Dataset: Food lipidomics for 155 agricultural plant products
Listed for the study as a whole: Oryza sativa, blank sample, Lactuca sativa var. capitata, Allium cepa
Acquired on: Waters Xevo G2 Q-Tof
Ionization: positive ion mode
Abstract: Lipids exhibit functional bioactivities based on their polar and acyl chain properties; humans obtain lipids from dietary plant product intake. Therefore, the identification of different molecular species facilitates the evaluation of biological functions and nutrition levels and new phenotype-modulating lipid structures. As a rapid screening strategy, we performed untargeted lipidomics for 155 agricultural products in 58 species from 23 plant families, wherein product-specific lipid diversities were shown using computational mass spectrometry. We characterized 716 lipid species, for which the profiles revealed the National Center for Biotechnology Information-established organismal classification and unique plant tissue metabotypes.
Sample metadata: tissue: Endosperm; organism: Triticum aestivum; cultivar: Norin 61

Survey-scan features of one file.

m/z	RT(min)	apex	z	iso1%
241.1420	1.63	7.9e2	-	-
553.2843	1.63	6.4e2	-	-
237.1520	1.65	9.6e2	-	-
255.2323	1.65	8.2e2	-	-
302.2001	1.65	7.0e2	-	-
304.3005	1.67	1.0e3	-	-
213.1513	1.67	8.3e2	-	-
287.2284	1.67	8.1e2	-	-
193.1245	1.67	6.5e2	-	-
169.1256	1.67	6.3e2	-	-
297.2408	1.67	6.2e2	-	-
578.3890	1.69	1.5e3	-	-
324.2889	1.69	1.3e3	-	-
267.1649	1.69	6.2e2	-	-
251.1890	1.72	7.9e2	-	-
403.2357	1.72	7.5e2	-	-
288.1823	1.72	5.9e2	-	-
241.1085	1.73	6.0e2	-	-
179.1394	1.73	5.9e2	-	-
171.1492	1.74	1.5e3	-	-
280.1613	1.74	8.6e2	-	-
500.2728	1.76	1.7e3	-	-
297.2445	1.76	1.6e3	-	-
255.1597	1.76	1.3e3	-	-
251.1849	1.76	9.1e2	-	-
199.1734	1.76	8.9e2	-	-
201.1133	1.76	8.5e2	-	-
239.1285	1.76	8.0e2	-	-
274.1646	1.76	7.3e2	-	-
253.1833	1.76	5.8e2	-	-
179.1122	1.78	6.2e2	-	-
301.2221	1.78	6.0e2	-	-
790.5859	1.79	1.2e3	-	-
227.2035	1.79	9.3e2	-	-
121.1207	1.79	8.6e2	-	-
312.2973	1.79	6.3e2	-	-
211.0979	1.80	6.5e2	-	-
271.1474	1.80	6.0e2	-	-
253.1399	1.81	7.5e2	-	-
139.0819	1.81	7.3e2	-	-
